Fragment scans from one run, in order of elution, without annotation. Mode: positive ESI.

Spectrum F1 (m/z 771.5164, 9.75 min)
strong (>30%): 771.5184
medium (5-30%): 87.0439 115.0753 117.0900 447.2926 505.3337 563.3780
weak (<5%): 81.0310 99.0811 157.1227 173.1186 175.1335 184.0739 186.1241 203.1274 233.1749 255.1562 311.1881 313.1967 331.2066 387.2326 389.2522 417.2476 445.2801 448.2939 475.2889 503.3163 561.3614 619.4011 621.4223 679.4587 680.4610 737.5026 738.5005 748.5060 749.0228

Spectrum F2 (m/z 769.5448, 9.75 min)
strong (>30%): 87.0443 99.0805 108.0867 115.0741 117.0919 157.1252 175.1328 184.0756 200.1228 203.1279 233.1750 261.1687 291.2199 337.1053 417.2471 447.2876 475.2904 505.3349 533.3297 563.3744 564.3753 621.4186 679.4579 737.5026 748.5165 749.0178 767.5067
medium (5-30%): 81.0317 157.1072 173.1173 229.1454 341.1969 389.2569 503.3288 591.3672 749.5229

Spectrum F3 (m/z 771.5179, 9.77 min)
strong (>30%): 771.5181
medium (5-30%): 87.0444
weak (<5%): 81.0315 99.0820 115.0763 117.0901 157.1231 175.1334 184.0741 200.1206 203.1308 233.1741 261.1729 337.1050 341.1987 389.2480 417.2507 445.2760 447.2934 475.2831 505.3337 533.3302 561.3593 563.3752 591.3701 619.4012 621.4171 622.4181 649.4083 679.4597 737.4989 738.5022 748.5101 749.0117 768.5143 769.5349

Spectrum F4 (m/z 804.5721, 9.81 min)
strong (>30%): 117.0913 175.1336 233.1757 389.2528 447.2923 505.3376 563.3792 621.4196 679.4581 802.8901
medium (5-30%): 87.0455 99.0811 108.0868 115.0756 157.1036 157.1225 186.1253 291.2188 313.1990 331.2102 371.2409 448.2957 467.3136 496.3318 503.3206 506.3353 525.3571 554.3766 561.3650 564.3777 583.3961 622.4189 737.5005 738.5027 795.5482 796.5474

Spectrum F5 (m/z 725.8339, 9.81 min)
strong (>30%): 725.8347
medium (5-30%): 117.0911 175.1338 186.1262 380.2472 389.2494 409.2693 438.2872 447.2952 467.3058 496.3317 505.3327 525.3511 554.3729 563.3763 583.3932 621.4185 679.4584 723.4864
weak (<5%): 99.0820 115.0769 157.1062 157.1233 215.1407 233.1752 273.1820 337.1081 361.2712 371.2458 390.2511 409.7707 438.7902 467.8080 496.8332 564.3776 612.4163

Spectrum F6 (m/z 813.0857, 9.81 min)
strong (>30%): 115.0749 117.0912 157.1047 157.1227 175.1344 186.1245 215.1445 233.1753 389.2500 447.2927 505.3336 563.3787 621.4161 679.4612 680.4593 737.5036 795.5471
medium (5-30%): 81.0318 99.0811 184.0735 244.1664 273.1863 291.2139 313.1984 331.2106 371.2418 387.2372 448.2947 503.3165 506.3335 564.3797 619.4005 622.4197 738.5059 796.5401 811.5255

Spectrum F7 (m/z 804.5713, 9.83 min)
strong (>30%): 115.0749 117.0911 157.1224 175.1335 233.1754 389.2517 447.2934 505.3348 563.3755 621.4166 679.4619 737.5052 795.5440 802.8901
medium (5-30%): 87.0447 99.0810 108.0867 157.1042 186.1246 215.1468 291.2155 313.2002 331.2094 371.2408 390.2529 445.2751 448.2994 467.3100 503.3218 506.3390 561.3635 564.3778 622.4219 680.4631 738.5040 796.5455

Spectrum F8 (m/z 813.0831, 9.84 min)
strong (>30%): 117.0916 157.1053 157.1224 175.1340 186.1251 215.1460 233.1751 331.2079 389.2519 447.2926 505.3334 563.3768 564.3800 621.4174 679.4568 737.5013 795.5411
medium (5-30%): 87.0445 99.0806 115.0758 244.1657 291.2143 313.2001 337.1066 371.2449 390.2550 445.2802 448.2973 503.3181 506.3398 561.3574 619.3977 622.4167 680.4634 738.5052 796.5497

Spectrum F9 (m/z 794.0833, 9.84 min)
strong (>30%): 87.0446 99.0797 108.0859 115.0752 117.0911 137.1073 157.1226 175.1330 233.1760
medium (5-30%): 101.0967 118.0934 166.1283 176.1366 186.1238 215.1627 234.1786 291.2174 309.2260 367.2711 380.2494 389.2486 409.2701 425.3105 438.2948 447.2950 467.3083 467.8151 496.3269 505.3352 525.3502 554.3754 554.8694 563.3807 583.3905 679.4651 737.4972

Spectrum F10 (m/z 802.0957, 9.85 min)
strong (>30%): 99.0814 115.0754 117.0916 157.1055 157.1231 175.1332 186.1243 233.1754 389.2516 447.2920 505.3349 563.3773 621.4161 679.4587 737.5004 795.5448
medium (5-30%): 108.0862 215.1455 291.2168 313.2010 331.2097 371.2408 387.2357 390.2555 445.2802 448.2954 503.3196 506.3383 561.3576 564.3743 619.4030 622.4197 680.4608 738.5075 796.5462 800.5363

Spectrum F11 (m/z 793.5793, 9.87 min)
strong (>30%): 87.0449 99.0810 108.0863 115.0762 117.0909 137.1068 157.1229 175.1335 233.1756
medium (5-30%): 97.0656 101.0967 118.0943 159.1388 166.1277 173.1167 176.1386 215.1638 291.2180 309.2289 349.2574 367.2706 371.2426 389.2532 409.2687 425.3112 438.2865 447.2907 467.3107 496.3325 505.3329 525.3525 525.8546 554.3785 563.3836 583.3894 737.5018

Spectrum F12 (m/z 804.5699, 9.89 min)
strong (>30%): 115.0758 117.0913 157.1044 157.1217 175.1333 186.1237 233.1756 389.2511 447.2939 505.3355 563.3770 621.4200 679.4595 737.5049 795.5432 801.0391 801.5405 802.8898
medium (5-30%): 87.0444 99.0809 108.0863 313.1997 331.2099 387.2358 445.2789 448.2956 503.3192 506.3390 561.3597 564.3797 619.4015 622.4225 677.4446 680.4626 738.5059 796.5502

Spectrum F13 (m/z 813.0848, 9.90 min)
strong (>30%): 99.0802 115.0755 117.0911 157.1042 157.1221 175.1332 186.1249 233.1758 389.2516 447.2925 505.3339 506.3414 563.3762 564.3806 621.4223 679.4598 737.5034 795.5452
medium (5-30%): 87.0450 215.1457 244.1667 273.1866 291.2177 313.1979 331.2086 371.2386 390.2551 445.2780 448.2969 503.3174 561.3609 622.4229 677.4465 680.4614 738.5012 796.5459

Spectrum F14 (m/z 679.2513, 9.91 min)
strong (>30%): 337.1051 365.1361
medium (5-30%): 338.1089 366.1400
weak (<5%): 243.0971 337.0404 339.1109 367.1425 677.4744

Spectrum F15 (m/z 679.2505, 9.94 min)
strong (>30%): 337.1050 365.1366
medium (5-30%): 338.1078 366.1398
weak (<5%): 339.1125 367.1435 677.4742

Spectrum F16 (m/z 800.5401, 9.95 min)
strong (>30%): 800.5386
medium (5-30%): 87.0446 115.0761 117.0914 157.1223 175.1337 186.1247 233.1742 389.2497 447.2931 505.3360 563.3754 621.4173 679.4607 737.5012 795.5440
weak (<5%): 81.0320 99.0809 157.1055 200.1234 313.1992 387.2360 417.2455 438.2873 445.2766 467.3065 475.2827 496.3371 503.3191 525.3510 561.3597 564.3850 619.4037 622.4232 680.4615 738.4985

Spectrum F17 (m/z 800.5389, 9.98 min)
strong (>30%): 800.5391
medium (5-30%): 87.0446 99.0802 115.0753 117.0915 157.1208 175.1342 200.1225 233.1756 389.2510 438.2881 447.2967 496.3326 496.8350 505.3324 563.3763 621.4167 679.4656 737.5014 795.5466
weak (<5%): 157.1058 186.1261 313.1966 380.2478 409.2653 417.2471 467.3095 475.2869 506.3432 525.3521 533.3316 554.3735 564.3809 583.3917 680.4630 738.5037

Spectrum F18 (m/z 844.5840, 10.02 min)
strong (>30%): 844.5834
medium (5-30%): 447.2932 505.3352 563.3774 621.4206
weak (<5%): 99.0808 115.0756 117.0912 157.1039 157.1232 175.1337 186.1248 215.1443 233.1753 244.1654 273.1847 291.2175 313.1984 331.2130 371.2407 389.2509 445.2774 448.2959 506.3354 564.3787 622.4210 679.4596 680.4614 737.5034 738.5067 795.5504 796.5478 841.5800 841.9164 842.2504 842.5825

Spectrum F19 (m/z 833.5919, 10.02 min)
strong (>30%): 115.0762 117.0911 157.1225 175.1335 233.1749 389.2512 447.2935 505.3356 563.3757 621.4160 679.4604 737.5006
medium (5-30%): 87.0461 99.0814 101.0962 108.0864 137.1068 157.1039 186.1250 206.1411 215.1485 291.2164 313.2014 331.2061 371.2370 445.2762 448.2984 506.3389 564.3752 622.4211 677.4453 680.4620 735.4861 738.5065 795.5411 796.5471

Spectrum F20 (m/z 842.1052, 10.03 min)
strong (>30%): 99.0800 117.0906 157.1038 157.1225 175.1332 186.1251 233.1752 389.2515 447.2930 505.3355 563.3762 621.4166 679.4604 737.5006 795.5422
medium (5-30%): 101.0959 115.0751 215.1469 244.1650 273.1882 291.2181 313.1964 331.2124 371.2375 390.2537 445.2797 448.2986 503.3182 506.3414 564.3795 622.4207 677.4459 680.4623 735.4824 738.5032 796.5418

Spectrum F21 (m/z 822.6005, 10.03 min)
strong (>30%): 87.0447 99.0812 108.0863 115.0760 117.0909 157.1234 175.1333 233.1753
medium (5-30%): 101.0958 116.0794 118.0947 137.1069 158.1224 159.1415 166.1279 173.1147 176.1366 195.1494 204.1563 215.1675 234.1761 291.2166 309.2271 349.2567 367.2673 425.3080 426.3172
weak (<5%): 135.1003 231.1633 251.1839 337.1020 368.2737 621.4199 737.5246 803.5746 819.5093

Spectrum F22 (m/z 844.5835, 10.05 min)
strong (>30%): 844.5833
medium (5-30%): 447.2932 505.3357 563.3765 621.4199
weak (<5%): 87.0445 99.0806 115.0753 117.0908 157.1035 157.1220 175.1331 186.1249 215.1469 233.1748 244.1661 273.1878 291.2175 313.1990 331.2104 371.2412 389.2526 390.2545 445.2766 448.2944 503.3187 506.3374 564.3792 622.4247 679.4580 680.4694 737.5020 738.5047 795.5442 796.5479 842.6003

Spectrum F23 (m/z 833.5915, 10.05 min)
strong (>30%): 99.0810 115.0756 117.0915 157.1056 157.1218 175.1332 186.1247 233.1752 389.2523 447.2927 505.3340 563.3770 621.4175 679.4599 737.5032 795.5453
medium (5-30%): 81.0315 108.0868 215.1471 291.2163 313.2001 331.2103 371.2405 390.2553 445.2783 448.2951 503.3182 506.3382 561.3605 564.3773 619.4045 622.4214 677.4421 680.4663 738.5054 796.5510

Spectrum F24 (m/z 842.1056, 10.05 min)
strong (>30%): 99.0807 115.0748 117.0914 157.1052 157.1223 175.1332 186.1243 215.1451 233.1747 389.2522 447.2929 505.3332 563.3768 621.4171 622.4240 679.4590 737.5015 795.5444
medium (5-30%): 87.0447 206.1392 244.1673 273.1871 291.2170 313.1976 331.2092 371.2405 387.2348 390.2541 448.2987 503.3215 506.3368 561.3614 564.3807 680.4621 738.5015 796.5450

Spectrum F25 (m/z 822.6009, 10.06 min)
strong (>30%): 87.0442 99.0812 108.0865 115.0761 117.0912 137.1074 157.1226 175.1331 233.1757
medium (5-30%): 101.0955 116.0795 118.0940 159.1380 166.1287 173.1146 176.1365 204.1530 234.1805 251.1881 291.2169 309.2281 349.2610 367.2701 425.3111 483.3549
weak (<5%): 59.0514 79.0640 101.0583 158.1254 195.1490 215.1672 368.2710 426.3175 541.3921 803.5666 819.5015

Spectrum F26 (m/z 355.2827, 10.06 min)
strong (>30%): 354.4105 355.2829
medium (5-30%): 355.3762 355.4157

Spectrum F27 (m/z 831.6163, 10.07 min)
strong (>30%): 99.0805 115.0758 117.0914 157.1054 157.1221 175.1335 233.1756 389.2518 447.2929 505.3368 563.3776 621.4194 679.4603 737.5036 795.5436 829.5591 830.0615
medium (5-30%): 81.0323 87.0451 108.0848 186.1244 215.1474 291.2167 313.1984 331.2088 387.2339 445.2778 448.2943 503.3199 506.3382 561.3600 564.3784 622.4233 677.4438 680.4625 738.5075

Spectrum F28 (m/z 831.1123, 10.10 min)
strong (>30%): 115.0755 117.0913 175.1335 389.2521 447.2940 505.3356 563.3771 621.4193 679.4626 737.5048 829.5615
medium (5-30%): 87.0444 99.0803 108.0866 157.1044 157.1230 186.1255 215.1470 233.1752 291.2169 313.2000 331.2098 387.2386 445.2776 448.2965 503.3217 506.3396 561.3640 564.3789 619.4012 622.4197 677.4461 680.4647 738.5066 795.5455 796.5465

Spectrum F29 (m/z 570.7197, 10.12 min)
strong (>30%): 570.7190
medium (5-30%): 174.0733 203.0944 209.0326 232.1109 233.1147 247.0489 249.0617 251.0606 307.1019 309.1012 337.1036 365.1475 447.2943 539.2740
weak (<5%): 99.0817 155.0780 175.0705 204.0887 261.1365 283.2587 290.1543 305.0891 367.1431 380.2466 389.2516 409.2672 423.1868 481.2294 505.3312 506.3377 563.3791

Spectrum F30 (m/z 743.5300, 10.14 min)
strong (>30%): 99.0798 108.0870 115.0756 117.0908 157.1221 175.1333 186.1236 233.1755 313.1948 380.2484 389.2482 409.2670 429.2817 438.2879 447.2936 467.3117 467.8086 496.3293 496.8321 505.3315 525.3508 554.3751 563.3760 583.3946 621.4216 679.4646 737.4991 738.5016
medium (5-30%): 184.0723 380.7458 409.7724 438.7908 525.8499 583.8966 622.4240 680.4628

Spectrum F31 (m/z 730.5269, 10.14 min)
strong (>30%): 108.0866 115.0753 117.0914 137.1075 166.1282 175.1340 233.1756
medium (5-30%): 81.0303 87.0445 99.0808 101.0969 118.0969 157.1069 157.1236 159.1362 176.1359 184.0748 186.1258 195.1477 215.1625 224.1710 234.1808 291.2116 313.2029 371.2379 389.2489 429.2868 447.2969 505.3354 506.3384 563.3807 564.3751 621.4182 622.4245 679.4657 727.4943

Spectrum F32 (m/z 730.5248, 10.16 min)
strong (>30%): 99.0803 108.0866 115.0763 117.0917 137.1068 157.1237 166.1283 175.1328 233.1751 447.2941 505.3353
medium (5-30%): 79.0665 87.0456 118.0929 157.1039 159.1394 184.0720 185.1173 186.1250 195.1494 215.1461 215.1632 224.1702 234.1786 244.1679 273.1841 291.2210 331.2154 371.2368 389.2488 429.2851 563.3745 621.4153 679.4545 680.4704 728.4945

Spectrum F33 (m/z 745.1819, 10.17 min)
strong (>30%): 745.1815
medium (5-30%): 117.0907 175.1329 186.1255 380.2458 389.2524 409.2702 438.2909 438.7893 447.2945 467.3090 467.8110 496.3298 505.3345 525.3529 525.8547 554.8719 563.3769 621.4160 679.4594 737.5002
weak (<5%): 99.0808 157.1039 157.1220 233.1758 313.2004 331.2115 351.2262 409.7658 429.2813 496.8323 554.3728 583.3955 612.4112 680.4703 738.5069

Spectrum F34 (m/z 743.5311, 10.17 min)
strong (>30%): 99.0815 117.0912 157.1210 175.1335 186.1243 233.1752 380.2483 389.2522 409.2690 438.2885 438.7929 447.2938 467.3090 467.8106 496.3298 496.8315 505.3348 506.3366 525.3550 525.8549 554.3732 554.8809 563.3778 583.3953 612.4184 621.4202 679.4622 737.5046 738.5027
medium (5-30%): 215.1458 244.1667 331.2082 409.7670 439.2904 564.3729 680.4680

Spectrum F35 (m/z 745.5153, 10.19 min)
strong (>30%): 745.5167
medium (5-30%): 117.0919 157.1048 157.1211 175.1339 186.1257 233.1742 380.2471 389.2501 409.2680 409.7685 438.2911 438.7930 447.2915 467.3123 467.8136 496.3318 496.8331 505.3339 525.3542 525.8535 554.3752 554.8748 563.3804 679.4584 737.5016 738.5103
weak (<5%): 115.0771 313.2010 371.2414 380.7502 448.2972 583.8841 621.4164 622.4264 680.4702

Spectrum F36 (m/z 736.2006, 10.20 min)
strong (>30%): 99.0808 117.0912 157.1217 175.1341 186.1237 380.2473 389.2500 409.2699 438.2907 438.7888 447.2934 467.3123 496.3320 496.8334 505.3348 525.3509 563.3756 621.4227 679.4612
medium (5-30%): 108.0866 115.0765 157.1055 233.1773 313.1990 331.2089 342.2211 351.2230 371.2447 380.7515 429.2826 437.2784 467.8130 525.8555 554.3705 583.3890 670.4602

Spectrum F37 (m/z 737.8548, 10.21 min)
strong (>30%): 99.0805 115.0748 117.0911 157.1072 157.1219 175.1330 186.1250 233.1747 313.2003 351.2252 380.2476 380.7493 389.2510 409.2678 409.7670 438.2901 438.7905 447.2921 467.3084 467.8130 496.3297 505.3341 525.3523 525.8520 554.3743 554.8707 563.3802 583.3939 621.4164 679.4590
medium (5-30%): 87.0437 371.2410 429.2833 496.8329 583.8976 612.4150

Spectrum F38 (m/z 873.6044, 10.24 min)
strong (>30%): 873.6049
medium (5-30%): 117.0913 175.1339 389.2526 447.2926 505.3340 563.3761 621.4203 679.4621 737.4996
weak (<5%): 99.0797 115.0757 157.1046 157.1207 186.1253 215.1448 233.1749 244.1656 273.1859 291.2167 313.2003 331.2114 387.2359 448.2959 506.3365 561.3568 564.3771 622.4211 680.4640 738.5038 795.5460 796.5464 853.5815 854.5938 871.1218 871.6190

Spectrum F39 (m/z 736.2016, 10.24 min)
strong (>30%): 115.0757 117.0913 157.1035 175.1336 186.1240 233.1749 380.2481 389.2535 409.2690 438.2902 447.2953 467.3112 467.8130 496.3291 496.8297 505.3365 525.3530 525.8531 554.3698 563.3781 583.3945 621.4236 679.4589
medium (5-30%): 99.0815 108.0863 157.1224 215.1443 331.2107 351.2262 371.2426 409.7698 429.2827 438.7912 448.2958 554.8744 583.8953

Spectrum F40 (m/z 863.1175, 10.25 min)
strong (>30%): 99.0805 115.0760 117.0915 157.1224 175.1339 186.1252 233.1755 389.2507 447.2923 505.3352 563.3774 621.4211 679.4595 737.5027 795.5420
medium (5-30%): 87.0454 108.0851 157.1055 215.1463 291.2170 313.1962 331.2110 387.2376 445.2758 503.3208 506.3380 561.3612 619.4025 622.4195 680.4627 738.5005 796.5483 853.5863 854.5905 859.5847 860.0828

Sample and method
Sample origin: Homo sapiens
Acquired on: maXis
Preparation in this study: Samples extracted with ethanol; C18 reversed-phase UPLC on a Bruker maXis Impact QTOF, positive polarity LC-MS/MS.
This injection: clinical group: healthy late preterm infant; method: C18 RP-UPLC maXis Impact positive mode; material: oral cavity swab
